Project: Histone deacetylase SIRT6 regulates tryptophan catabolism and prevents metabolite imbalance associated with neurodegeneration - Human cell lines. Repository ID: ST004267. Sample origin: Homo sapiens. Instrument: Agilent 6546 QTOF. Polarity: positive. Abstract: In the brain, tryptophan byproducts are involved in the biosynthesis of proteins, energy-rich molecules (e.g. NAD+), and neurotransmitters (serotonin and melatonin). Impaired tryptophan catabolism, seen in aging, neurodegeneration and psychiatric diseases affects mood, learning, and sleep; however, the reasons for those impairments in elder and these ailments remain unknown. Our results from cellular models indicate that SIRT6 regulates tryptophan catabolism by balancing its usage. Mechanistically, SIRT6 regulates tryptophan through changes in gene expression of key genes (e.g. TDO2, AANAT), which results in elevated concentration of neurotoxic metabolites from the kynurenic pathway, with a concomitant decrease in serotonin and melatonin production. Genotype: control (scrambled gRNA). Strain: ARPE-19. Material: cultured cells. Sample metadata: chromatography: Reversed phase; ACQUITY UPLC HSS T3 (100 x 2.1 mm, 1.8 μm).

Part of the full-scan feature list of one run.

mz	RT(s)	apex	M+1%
991.314	486	4.8e5	6
991.377	486	4.2e5	12
991.125	486	4.2e5	-
991.439	486	3.6e5	20
991.063	486	3.2e5	69
933.001	486	3.0e5	-
932.942	486	2.7e5	-
932.883	486	2.5e5	-
933.119	486	2.5e5	15
991.000	486	2.3e5	128
933.178	486	2.2e5	18
932.824	486	2.0e5	-
933.237	486	1.6e5	25
991.627	486	1.6e5	64
990.937	486	1.4e5	18
933.060	487	2.7e5	10
272.185	488	2.2e5	-
226.105	490	1.6e5	-
272.131	492	8.2e5	15
204.123	495	1.9e5	12
260.185	497	5.7e5	16
304.211	497	1.8e5	19
321.598	501	1.1e6	35
642.189	501	3.8e5	30
198.127	502	1.2e6	15
291.116	505	6.9e5	18
130.159	508	7.5e5	9
64.035	511	2.6e5	-
309.128	516	1.8e7	17
331.108	516	1.7e6	19
639.227	516	1.1e6	37
347.082	516	2.9e5	18
339.100	516	1.6e5	22
355.063	517	1.4e6	22
617.245	517	4.9e5	36
377.045	517	2.2e5	23
238.107	517	1.6e5	-
442.255	518	1.4e5	-
705.224	520	4.6e5	39
683.217	520	2.4e5	36
353.118	521	1.8e7	19
375.098	521	1.8e6	19
335.105	521	1.3e6	19
727.206	521	4.1e5	39
391.072	521	1.9e5	20
397.080	521	1.9e5	22
384.235	522	1.5e5	-
64.035	526	2.6e5	-
218.211	531	4.1e5	15
185.115	540	1.1e7	9
163.133	540	2.3e6	9
180.159	540	3.0e5	-
107.070	540	2.8e5	-
201.088	540	1.9e5	-
357.087	541	1.1e6	19
160.042	541	8.3e5	7
335.105	541	6.2e5	19
691.185	541	3.1e5	-
197.115	550	1.7e5	-
229.141	553	3.5e5	-
241.069	561	7.5e6	11
159.065	561	1.4e6	8
236.113	561	9.1e5	11
257.042	561	6.4e5	11
299.026	561	4.6e5	11
309.055	561	2.3e5	-
459.146	561	1.8e5	20
456.125	562	1.8e6	24
478.107	562	1.9e5	26
332.242	563	2.7e5	23
205.060	563	1.6e5	-
273.167	565	1.9e5	-
288.216	567	1.9e5	-
207.099	569	4.5e5	-
456.125	571	4.5e5	22
669.203	571	2.5e5	41
425.137	591	8.0e5	22
246.242	592	3.0e5	18
144.138	594	2.2e5	-
550.161	597	1.4e6	32
528.179	597	1.4e6	32
353.116	597	3.4e5	23
64.035	602	2.6e5	-
687.214	604	3.3e5	37
357.088	612	7.4e6	18
335.106	612	4.7e6	20
691.186	612	3.7e6	37
160.042	612	1.4e6	7
373.061	612	7.2e5	18
380.163	612	5.7e5	23
176.070	612	3.3e5	12
352.132	612	2.8e5	20
379.069	612	1.9e5	21
713.167	612	1.7e5	-
528.179	619	4.5e5	30
687.214	619	3.9e5	39
550.161	619	3.0e5	32
360.274	619	2.6e5	24
266.172	621	7.7e5	15
244.190	621	6.1e5	16
316.247	625	1.7e5	24
144.138	626	1.8e5	-
506.171	642	2.0e5	33
484.189	642	1.5e5	29
299.110	645	2.3e5	16
213.146	647	5.5e5	13
274.274	647	3.2e5	20
290.268	652	1.8e5	21
343.295	659	2.3e5	24
118.086	668	7.0e5	-
345.087	669	4.3e6	24
207.135	669	7.1e5	13
185.153	669	1.5e5	15
227.125	673	5.5e5	12
64.035	674	2.8e5	-
158.154	675	1.5e5	-
344.279	678	1.7e5	26
224.146	683	1.9e5	22
158.154	688	1.5e6	10
172.169	689	2.6e6	12
272.258	689	1.5e5	20
158.154	698	7.1e5	11
122.081	700	1.5e5	-
271.187	703	2.8e5	-
309.130	718	7.6e5	15
657.233	719	2.0e5	-
277.179	720	1.5e5	24
172.169	721	6.1e5	11
258.279	733	2.1e5	20
304.299	735	2.4e5	26
140.068	739	1.9e5	-
773.493	745	3.1e6	48
376.259	745	1.4e6	24
768.537	745	3.8e5	47
796.568	745	2.5e5	-
789.466	745	1.7e5	-
398.242	746	7.5e6	24
421.317	746	4.7e6	27
393.286	746	4.0e6	26
414.215	746	4.9e5	25
460.268	754	1.5e5	30
111.020	756	1.4e5	-
323.146	758	1.7e5	19
90.507	759	5.1e5	-
186.185	760	2.2e5	-
209.190	763	1.4e6	16
191.179	763	5.1e5	16
153.127	763	2.8e5	-
135.117	763	1.9e5	12
285.203	765	1.7e5	20
241.177	765	1.6e5	-
91.504	768	2.1e5	-
284.331	785	7.5e5	21
249.182	785	2.3e5	17
214.216	802	6.2e5	16
299.182	805	1.6e5	20
790.557	823	1.5e5	48
312.362	825	4.5e5	24
64.026	827	6.0e5	-
347.125	827	4.7e5	22
370.200	827	3.9e5	26
64.035	827	2.9e5	-
313.234	834	2.2e5	20
64.016	838	9.0e6	-
243.135	843	2.0e5	20
65.019	847	2.4e5	-
140.068	849	3.9e5	-
269.208	863	1.9e5	20
281.172	873	1.5e6	16
259.190	873	2.2e5	19
304.247	873	1.7e5	22
60.044	876	2.9e5	-
105.042	878	2.6e5	-
124.087	882	1.5e5	10
301.140	883	5.3e5	18
279.158	883	1.7e5	22
324.216	883	1.7e5	26
90.976	889	3.1e5	-
256.263	891	4.0e5	18
270.242	892	1.1e6	18
252.232	892	1.8e5	20
425.214	918	6.3e5	22
448.289	918	2.4e5	26
649.448	928	1.8e5	38
708.510	929	5.1e5	48
605.422	931	3.1e5	34
600.467	931	1.7e5	36
561.396	934	4.8e5	33
556.441	934	2.3e5	36
517.370	937	6.7e5	28
512.415	937	3.6e5	28
473.344	938	9.9e5	27
468.388	938	3.0e5	29
496.420	938	1.5e5	30
452.393	939	1.4e5	31
429.318	941	1.4e6	25
385.292	941	9.5e5	21
408.367	941	2.5e5	29
424.362	941	1.9e5	27
380.336	941	1.7e5	26
364.341	942	1.7e5	28
685.434	946	3.1e5	46
341.265	952	6.6e5	20
297.239	952	5.4e5	18
417.297	972	8.6e5	24
373.271	972	7.3e5	24
461.323	972	3.1e5	30
440.372	972	3.0e5	29
505.349	972	1.7e5	33
527.433	974	1.5e5	-
482.404	976	4.7e5	27
663.463	976	2.7e5	36
658.508	976	1.5e5	-
311.255	977	2.0e5	23
619.438	978	4.7e5	33
614.482	978	2.4e5	-
575.412	981	6.8e5	33
570.456	981	3.6e5	31
531.386	983	1.0e6	32
526.430	983	5.0e5	-
487.360	985	1.6e6	29
510.435	985	1.9e5	33
443.334	986	2.2e6	28
399.307	986	1.8e6	25
355.281	986	1.1e6	21
422.383	986	4.1e5	27
394.352	986	3.2e5	24
378.357	986	3.1e5	26
438.378	986	3.0e5	-
466.409	986	2.0e5	34
413.265	1000	5.1e5	26
436.341	1000	1.8e5	33
393.297	1008	2.1e5	25
559.130	1013	1.8e5	48
633.453	1016	1.8e5	37
589.427	1018	3.1e5	31
584.472	1018	1.5e5	39
545.401	1020	4.3e5	32
540.446	1020	2.1e5	35
413.323	1021	9.0e5	23
501.375	1021	6.8e5	28
496.420	1021	2.0e5	32
408.367	1021	1.6e5	26
457.349	1022	1.0e6	28
369.297	1022	5.2e5	23
452.393	1022	1.4e5	33
101.071	1025	3.5e5	5
102.127	1026	5.0e5	7
122.096	1027	1.6e5	-
612.503	1032	1.4e5	39
568.477	1033	3.0e5	35
524.451	1035	5.2e5	31
436.399	1036	9.7e5	27
392.373	1036	7.8e5	24
480.425	1036	6.2e5	29
938.836	1036	2.3e5	59
74.096	1036	1.9e5	6
912.820	1036	1.6e5	58
64.016	1043	8.5e6	-
80.948	1047	3.0e5	-
216.922	1050	1.6e5	-
64.016	1051	1.4e7	3
90.976	1051	2.3e6	1
158.964	1051	5.4e5	3
226.951	1051	4.9e5	4
105.042	1051	4.6e5	5
132.003	1051	2.0e5	-
118.086	1056	3.1e6	6
140.068	1056	1.4e6	6
156.042	1056	7.1e5	7
136.062	1056	2.7e5	-
239.105	1063	1.7e5	12
144.982	1065	6.0e5	5
145.170	1065	2.9e5	11
148.060	1065	1.7e5	7
64.026	1066	5.3e5	-
308.090	1066	3.2e5	15
790.557	1066	2.4e5	48
223.988	1066	1.5e5	18
117.138	1068	1.8e5	-
90.507	1073	6.4e6	-
184.985	1073	3.9e6	6
91.505	1073	2.4e6	-
111.020	1073	1.9e6	-
112.018	1073	7.8e5	-
143.959	1073	5.6e5	4
92.503	1073	4.3e5	-
73.532	1073	2.8e5	-
188.978	1073	2.1e5	6
99.969	1073	2.1e5	-
111.521	1073	1.9e5	-
151.035	1073	1.8e5	17
140.995	1073	1.6e5	-
70.991	1073	1.5e5	-
91.008	1075	4.8e5	-
69.993	1075	3.6e5	-
92.005	1075	2.7e5	-
815.919	1075	1.7e5	88
167.012	1077	2.2e5	7
181.988	1077	1.6e5	7
125.986	1077	1.5e5	-
81.520	1078	7.3e5	-
89.008	1078	4.8e5	-
61.007	1078	2.0e5	-
657.234	1087	2.7e5	-
60.044	1104	9.0e5	3
89.507	1152	4.8e6	-
90.008	1152	4.8e5	-
88.509	1152	3.7e5	-
172.956	1152	2.5e5	-
141.958	1155	9.0e5	5
110.020	1155	5.4e5	-
68.993	1155	2.0e5	-
122.964	1155	1.6e5	5
182.985	1156	1.4e6	7
89.008	1156	1.7e5	-
